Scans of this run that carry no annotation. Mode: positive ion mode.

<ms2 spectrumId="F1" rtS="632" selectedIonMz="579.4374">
<mz>323.186 579.438 324.189 325.197</mz>
<rel>100 40 21 5</rel>
</ms2>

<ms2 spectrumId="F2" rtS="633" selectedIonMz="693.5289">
<mz>693.530 434.269 433.266 438.299 630.542 374.296 691.528 560.501 690.513 411.268 631.542 435.270 691.466 439.295 436.273 157.076 152.045 632.552 412.270 353.218 153.051 691.306 417.251 351.177 535.323 194.095 389.275 440.302 253.104 277.168 335.248 625.483 372.287 437.259 222.126 561.502</mz>
<rel>100 30 19 13 13 10 6 6 6 6 6 5 4 3 3 2 2 2 2 2 1 1 1 1 1 1 1 1 1 1 1 1 1 1 1 1</rel>
</ms2>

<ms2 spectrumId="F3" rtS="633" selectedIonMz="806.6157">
<mz>806.617 803.597 738.581 804.566 748.505 583.250 492.257 137.029 667.537 162.977 760.465 803.880</mz>
<rel>100 4 2 1 1 1 1 1 1 1 1 1</rel>
</ms2>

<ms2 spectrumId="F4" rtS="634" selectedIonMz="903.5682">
<mz>625.265 903.566 626.268 885.558 538.252 565.241 607.253 537.247 886.556 581.276 539.257 566.247 503.243 627.268 624.261 608.254 521.253 582.278 887.562 504.241 606.248 628.247 547.233 799.558 540.257 567.253 835.471 522.250 800.570 629.243 767.567</mz>
<rel>100 97 45 31 31 29 20 20 16 14 13 13 12 10 9 9 7 6 5 5 4 4 3 3 3 3 3 2 2 2 2</rel>
</ms2>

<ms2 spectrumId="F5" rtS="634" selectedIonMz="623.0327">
<mz>623.032 540.004 558.016 477.983 393.961 475.986 541.002 413.971 455.983 351.950 415.964 621.435 337.168 331.942 290.915 560.495 457.974 287.932 478.986 353.948 84.996</mz>
<rel>100 87 29 25 21 13 13 12 12 9 9 8 7 7 6 6 5 5 5 4 4</rel>
</ms2>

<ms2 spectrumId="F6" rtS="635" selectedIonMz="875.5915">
<mz>875.591 872.630 873.632 323.101 815.571 806.614 305.093 816.576 807.629 812.602 379.165 703.440 259.078 287.073 324.105 700.474 813.602 763.457 756.553 277.094 764.466 871.600 362.163 288.148 759.513 704.448 814.641 288.083 706.070 760.515 447.263 808.623 306.108 316.152 325.111 623.398</mz>
<rel>100 41 29 15 14 8 6 6 5 4 3 3 3 3 2 2 2 2 2 2 2 2 2 2 1 1 1 1 1 1 1 1 1 1 1 1</rel>
</ms2>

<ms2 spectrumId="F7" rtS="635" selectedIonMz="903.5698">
<mz>625.266 903.569 538.254 626.268 565.245 885.560 537.247 607.253 566.248 886.564 581.277 503.240 539.259 521.254 624.259 608.260 627.268 606.244 887.563 504.241 582.273 567.252 522.252 799.558 540.267 494.263 547.230 628.248 505.245</mz>
<rel>100 96 47 42 35 25 24 21 17 17 15 13 13 9 8 8 7 7 6 5 5 5 4 4 3 3 3 2 2</rel>
</ms2>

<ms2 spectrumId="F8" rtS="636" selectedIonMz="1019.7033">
<mz>1019.702 703.493 704.498 691.196 705.499 690.190 765.475 692.192 447.243 650.200 763.445 649.183 693.197 604.183 339.172 764.465 766.467</mz>
<rel>100 11 6 3 1 1 1 1 1 1 1 1 1 1 1 1 1</rel>
</ms2>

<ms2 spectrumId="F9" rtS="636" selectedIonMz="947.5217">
<mz>543.218 609.196 668.211 669.211 521.213 544.225 610.200 822.525 944.722 545.221 611.198 943.711 670.212 522.220 581.201 821.523 565.200 823.521 947.523 671.211 627.207 582.212 945.722 566.205 523.210 583.202 612.197 628.211 651.205 546.230 538.215 624.225 524.208 626.230 652.205 547.188</mz>
<rel>100 99 94 65 36 36 35 34 34 32 30 28 27 26 23 21 20 16 15 15 14 12 11 10 10 8 8 7 7 6 6 5 5 5 5 5</rel>
</ms2>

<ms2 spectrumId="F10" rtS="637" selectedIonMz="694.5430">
<mz>694.542 438.295 630.545 374.293 691.515 631.547 439.298 692.519 375.297 152.042 632.554 560.507 279.215 440.292 614.545 625.475 376.302 216.906 579.375 559.491 473.426 236.144 336.319 561.516 280.224 161.072 358.305 578.374 615.556 166.064 411.285 123.010 125.019 434.273</mz>
<rel>100 33 27 14 13 10 7 6 5 3 2 2 2 2 2 1 1 1 1 1 1 1 1 1 1 1 1 1 1 1 1 1 1 1</rel>
</ms2>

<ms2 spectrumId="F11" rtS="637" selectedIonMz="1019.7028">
<mz>1019.702 703.496 765.474 704.491 763.459 705.504 766.465 1017.754 447.244 931.234 158.942 339.185 764.467 437.188 449.253</mz>
<rel>100 10 7 5 3 3 3 2 2 2 1 1 1 1 1</rel>
</ms2>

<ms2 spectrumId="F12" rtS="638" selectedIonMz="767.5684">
<mz>767.566 511.320 512.326 279.071 765.499 511.269 391.280 765.565 519.369 226.935 235.084 513.332 593.506 297.087 158.936 764.587 193.065 406.212</mz>
<rel>100 34 10 2 2 1 1 1 1 1 1 1 1 1 1 1 1 1</rel>
</ms2>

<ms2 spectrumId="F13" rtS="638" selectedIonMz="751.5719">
<mz>751.572 469.310 470.312 694.545</mz>
<rel>100 2 1 1</rel>
</ms2>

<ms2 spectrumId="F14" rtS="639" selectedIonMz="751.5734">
<mz>751.573 469.307 470.312 694.531</mz>
<rel>100 3 1 1</rel>
</ms2>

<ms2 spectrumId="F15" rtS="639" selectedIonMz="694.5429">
<mz>694.543 438.295 630.544 691.514 374.294 692.516 631.546 439.300 579.382 375.295 580.396 632.548 152.044 440.294 279.212 559.500 358.303 679.527 467.255 473.428 226.931 561.501 616.530 236.147 376.307 560.510</mz>
<rel>100 29 26 23 15 11 10 9 4 3 2 2 2 1 1 1 1 1 1 1 1 1 1 1 1 1</rel>
</ms2>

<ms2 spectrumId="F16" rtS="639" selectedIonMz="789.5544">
<mz>789.552 786.587 279.072 787.593 729.531 297.084 677.421 617.400 730.537 235.078 207.083 280.075 731.536 353.150 678.432 217.066 618.404 674.466 565.302 233.062 505.273 675.463 251.074 323.187 506.277 298.090 673.462 786.052 205.065 261.057 317.166 305.163</mz>
<rel>100 13 10 8 7 5 5 4 4 2 2 2 2 2 2 2 1 1 1 1 1 1 1 1 1 1 1 1 1 1 1 1</rel>
</ms2>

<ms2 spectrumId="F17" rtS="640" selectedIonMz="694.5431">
<mz>694.543 438.295 630.543 374.294 631.546 439.299 691.512 375.298 692.518 632.550 440.294 152.044 279.216 559.504 376.308 579.388 679.519 473.427 614.546 560.508</mz>
<rel>100 32 27 13 12 9 6 4 3 2 2 2 1 1 1 1 1 1 1 1</rel>
</ms2>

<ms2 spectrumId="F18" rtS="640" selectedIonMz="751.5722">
<mz>751.572 469.310 694.545 695.550 470.315</mz>
<rel>100 2 2 1 1</rel>
</ms2>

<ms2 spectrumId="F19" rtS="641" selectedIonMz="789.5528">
<mz>789.553 786.587 279.073 787.593 729.532 297.085 677.426 730.531 617.401 235.078 207.082 280.077 731.541 251.074 261.060 678.436 353.152 323.189 298.088 674.464 618.416 505.276 317.161 679.443 261.097 619.411 262.061 217.067 786.053 233.057 675.461 158.938 252.082 236.081</mz>
<rel>100 14 14 11 11 8 5 5 4 3 2 2 2 2 2 2 1 1 1 1 1 1 1 1 1 1 1 1 1 1 1 1 1 1</rel>
</ms2>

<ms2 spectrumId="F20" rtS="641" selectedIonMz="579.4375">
<mz>323.187 324.191 579.438 325.201 341.197 326.203 342.202 577.416</mz>
<rel>100 26 11 6 3 3 2 2</rel>
</ms2>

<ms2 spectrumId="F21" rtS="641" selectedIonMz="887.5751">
<mz>884.629 591.262 885.632 609.265 592.264 694.545 887.572 608.267 374.157 610.270 695.543 549.245 824.609 531.237 158.941 869.558 825.597 593.266 559.227 548.239 696.531 323.180 772.499 375.156 553.258 521.232 532.240 630.541 611.303 560.239 328.149 503.234 577.423 631.550 883.684</mz>
<rel>100 71 64 42 24 22 19 14 14 13 12 11 10 10 8 7 6 5 4 4 4 4 4 4 4 4 4 3 3 3 3 3 2 2 2</rel>
</ms2>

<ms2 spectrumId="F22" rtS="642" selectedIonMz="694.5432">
<mz>694.543 438.295 630.543 374.294 631.547 439.298 375.299 632.550 440.296 691.510 152.043 376.309 279.215 559.505 614.548 692.519 473.429 679.523</mz>
<rel>100 31 27 15 12 8 4 2 2 2 2 2 1 1 1 1 1 1</rel>
</ms2>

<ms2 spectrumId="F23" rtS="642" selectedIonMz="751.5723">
<mz>751.572 694.541 695.547 469.312 630.542 438.296 748.565 470.313 709.535 696.539 685.543 631.551</mz>
<rel>100 7 4 3 1 1 1 1 1 1 1 1</rel>
</ms2>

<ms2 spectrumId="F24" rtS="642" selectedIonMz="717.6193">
<mz>352.311 416.312 353.314 417.316 108.017 398.301 418.313 90.004 334.299 354.318 399.303</mz>
<rel>100 90 25 24 24 9 7 4 4 3 2</rel>
</ms2>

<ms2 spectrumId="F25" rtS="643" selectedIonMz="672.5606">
<mz>352.311 416.311 353.314 108.017 417.314 334.299 398.300 90.005 354.320 418.313</mz>
<rel>100 39 21 20 11 6 4 4 3 2</rel>
</ms2>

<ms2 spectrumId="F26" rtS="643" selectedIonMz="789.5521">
<mz>789.553 279.073 786.589 787.591 297.083 729.529 677.424 730.533 251.076 261.057 280.075 617.405 298.087 353.145 678.430 618.403 674.462 207.081 505.270 731.539 233.060 235.078 217.069 673.463 354.155 309.263 785.588 234.067 619.406 565.289 675.459 262.064 307.138 679.441 236.084</mz>
<rel>100 17 12 8 8 7 5 4 4 3 3 3 2 2 2 2 2 2 2 2 2 2 1 1 1 1 1 1 1 1 1 1 1 1 1</rel>
</ms2>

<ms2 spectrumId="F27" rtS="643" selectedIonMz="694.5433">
<mz>694.543 438.295 630.544 374.294 631.548 439.299 375.298 691.512 632.550 440.296 279.216 152.043 376.309 614.549 559.504 473.426 692.520 679.518 358.299</mz>
<rel>100 35 28 16 13 9 4 3 2 2 2 2 2 1 1 1 1 1 1</rel>
</ms2>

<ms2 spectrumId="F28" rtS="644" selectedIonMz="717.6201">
<mz>352.311 416.312 353.314 108.017 417.317 398.301 334.299 90.004 418.318 354.319 399.307</mz>
<rel>100 91 32 29 23 7 4 4 4 2 2</rel>
</ms2>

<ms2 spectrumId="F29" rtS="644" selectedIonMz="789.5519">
<mz>789.554 279.073 297.084 786.590 729.529 787.597 730.532 353.150 233.062 677.421 617.403 251.076 280.074 261.061 678.438 298.087 207.081 505.274 618.412 731.536 262.065 205.066 289.124 785.613 234.067 217.071 158.940 235.072 619.411 506.282 252.075 675.469 674.441 223.079 679.437 226.935</mz>
<rel>100 24 16 13 10 8 5 5 5 5 4 4 4 3 3 3 2 2 2 2 1 1 1 1 1 1 1 1 1 1 1 1 1 1 1 1</rel>
</ms2>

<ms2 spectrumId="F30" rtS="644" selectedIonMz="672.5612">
<mz>352.311 416.311 108.018 353.314 417.313 334.298 669.528 422.302 670.547 612.535 90.005 398.299 279.108 354.319</mz>
<rel>100 31 19 18 8 7 6 4 4 4 3 3 3 3</rel>
</ms2>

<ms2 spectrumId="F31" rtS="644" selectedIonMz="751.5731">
<mz>751.573 694.543 695.546 497.300 749.527 631.546 696.567 685.539 513.418 587.472 748.557 630.539 667.523 374.292 516.417 341.161 469.310 438.300 476.225 588.458 690.531 612.498 321.223 693.543 267.110 545.429</mz>
<rel>100 19 12 6 4 4 3 3 3 3 3 3 2 2 2 2 2 2 2 2 2 1 1 1 1 1</rel>
</ms2>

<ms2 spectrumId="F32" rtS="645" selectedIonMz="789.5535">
<mz>789.551 279.072 297.085 786.596 729.532 233.062 280.076 298.089 251.076 787.600 353.147 617.402 261.062 730.532 677.427 618.405 307.146 215.050 678.426 205.066 505.275 731.532 234.067 565.303 289.135 785.585 335.138 500.363 252.078 548.392 499.358 315.094 187.054 269.083 674.467 173.039</mz>
<rel>100 30 22 9 8 7 5 4 4 4 4 4 3 3 2 2 2 2 1 1 1 1 1 1 1 1 1 1 1 1 1 1 1 1 1 1</rel>
</ms2>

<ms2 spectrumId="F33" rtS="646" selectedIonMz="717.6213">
<mz>352.311 416.311 353.314 108.017 417.316 398.300 418.316 334.301 90.005 715.537 656.562 354.317 110.014 134.000 663.482 438.288</mz>
<rel>100 96 32 29 24 14 7 5 4 4 3 3 2 2 2 2</rel>
</ms2>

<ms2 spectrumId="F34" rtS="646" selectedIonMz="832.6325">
<mz>832.631 694.540 404.344 523.230 663.499 830.611 829.657 541.244 695.542 438.294 226.930 514.418 719.475 696.542 606.548 140.042 720.480 664.491 265.106 587.471 219.078</mz>
<rel>100 4 2 2 2 2 1 1 1 1 1 1 1 1 1 1 1 1 1 1 1</rel>
</ms2>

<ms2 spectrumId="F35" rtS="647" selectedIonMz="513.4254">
<mz>513.425 283.249 256.248 284.252 511.210 325.158 282.271 274.255 425.250 511.287 123.013 251.108 267.099 311.284 345.229 349.169 228.218 279.147 101.034 137.082</mz>
<rel>100 7 7 3 3 2 2 2 1 1 1 1 1 1 1 1 1 1 1 1</rel>
</ms2>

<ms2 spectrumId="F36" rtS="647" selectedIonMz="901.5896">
<mz>591.260 592.263 901.590 623.286 869.563 870.569 624.292 563.266 622.279 593.267 531.240 559.232 532.236 871.567 560.234 590.254 564.269 625.287 515.239</mz>
<rel>100 38 29 28 15 12 10 10 9 9 9 8 5 5 4 4 3 3 2</rel>
</ms2>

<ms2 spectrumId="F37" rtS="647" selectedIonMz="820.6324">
<mz>820.632 753.554 754.556 755.549 498.315 817.556 817.610 348.135</mz>
<rel>100 6 3 1 1 1 1 1</rel>
</ms2>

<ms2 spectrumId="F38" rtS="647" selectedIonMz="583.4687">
<mz>583.467 327.219 566.548 282.263 300.279 564.534 264.255 284.281 581.450 546.523 565.537 283.269 318.288 547.527 567.548 328.220 548.538 266.269 280.248 252.252 285.284 265.236 299.293 123.089 300.324 581.285 263.223 119.056 121.076 137.106 537.531 568.553 249.244 581.377 319.293 159.096</mz>
<rel>100 48 29 27 23 22 21 18 18 18 17 10 10 8 8 7 7 6 6 6 5 4 4 3 3 3 3 3 2 2 2 2 2 2 2 2</rel>
</ms2>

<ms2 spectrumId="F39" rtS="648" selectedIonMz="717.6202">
<mz>352.310 416.312 417.317 353.314 108.018 715.541 418.314 398.305 714.571 90.003 334.305 461.267 619.384 563.330 438.293 297.122 656.555 465.261 349.261 159.091 354.314 570.457 118.003 135.089 193.071 399.303 151.011 675.449</mz>
<rel>100 92 27 24 21 11 8 7 6 6 5 4 3 3 3 3 3 3 3 2 2 2 2 2 2 2 2 2</rel>
</ms2>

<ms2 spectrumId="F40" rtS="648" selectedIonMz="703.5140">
<mz>703.514 591.386 592.390 479.256 286.130 322.156 350.149 462.279 593.393 434.283 304.144 367.129 461.248 700.548 480.263 701.556 245.103 323.158</mz>
<rel>100 19 6 4 2 2 1 1 1 1 1 1 1 1 1 1 1 1</rel>
</ms2>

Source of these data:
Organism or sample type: Lobophytum sp.
MS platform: maXis
Material: soft coral extract
Project: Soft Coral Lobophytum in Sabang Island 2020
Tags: Soft Coral, Diterpene, Cembranoids
